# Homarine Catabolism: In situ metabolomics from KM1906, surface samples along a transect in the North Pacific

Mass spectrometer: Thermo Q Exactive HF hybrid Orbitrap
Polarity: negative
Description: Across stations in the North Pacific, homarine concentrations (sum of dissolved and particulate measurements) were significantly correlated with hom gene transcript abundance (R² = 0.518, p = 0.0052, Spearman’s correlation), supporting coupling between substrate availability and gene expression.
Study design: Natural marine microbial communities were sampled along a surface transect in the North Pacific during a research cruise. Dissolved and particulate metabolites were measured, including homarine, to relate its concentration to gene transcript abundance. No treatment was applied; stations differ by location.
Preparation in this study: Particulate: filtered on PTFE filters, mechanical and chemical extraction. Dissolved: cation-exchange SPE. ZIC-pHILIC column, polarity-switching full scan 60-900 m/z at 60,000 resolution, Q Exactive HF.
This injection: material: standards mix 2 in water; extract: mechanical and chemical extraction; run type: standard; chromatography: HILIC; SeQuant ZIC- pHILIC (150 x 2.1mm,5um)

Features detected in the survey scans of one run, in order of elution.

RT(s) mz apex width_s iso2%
646 132.056 3.6e5 5 -
646 159.067 9.6e4 6 -
646 113.060 6.4e4 27 -
648 234.921 1.4e5 40 -
649 150.066 1.4e5 16 -
649 189.077 6.7e4 6 -
649 336.899 5.7e4 11 -
650 156.943 2.6e5 143 -
650 145.051 2.5e5 19 -
650 92.024 2.2e5 6 -
650 157.051 1.2e5 13 -
650 175.061 1.1e5 63 -
650 212.018 9.6e4 7 -
650 65.997 8.8e4 8 -
650 72.992 5.5e4 20 -
651 115.039 2.0e5 27 -
651 227.058 6.7e4 28 -
652 78.918 5.8e4 22 -
652 122.967 4.8e4 12 -
653 99.925 4.6e4 21 -
653 123.876 4.5e4 7 -
653 128.034 4.3e4 6 -
654 211.912 2.9e5 7 -
654 123.921 3.8e4 7 -
655 94.931 1.1e5 7 -
655 61.036 5.7e4 23 -
655 167.057 4.6e4 8 -
656 131.035 2.1e5 6 -
656 118.040 1.5e5 7 -
656 130.040 1.3e5 14 -
656 148.051 7.9e4 6 -
656 94.963 6.5e4 29 -
657 61.017 2.3e5 7 -
657 156.000 1.4e5 12 -
657 212.240 1.1e5 20 -
657 283.630 5.5e4 13 -
658 227.045 6.6e4 8 -
661 80.011 8.8e4 31 -
661 270.066 6.8e4 21 -
661 114.019 6.3e4 8 -
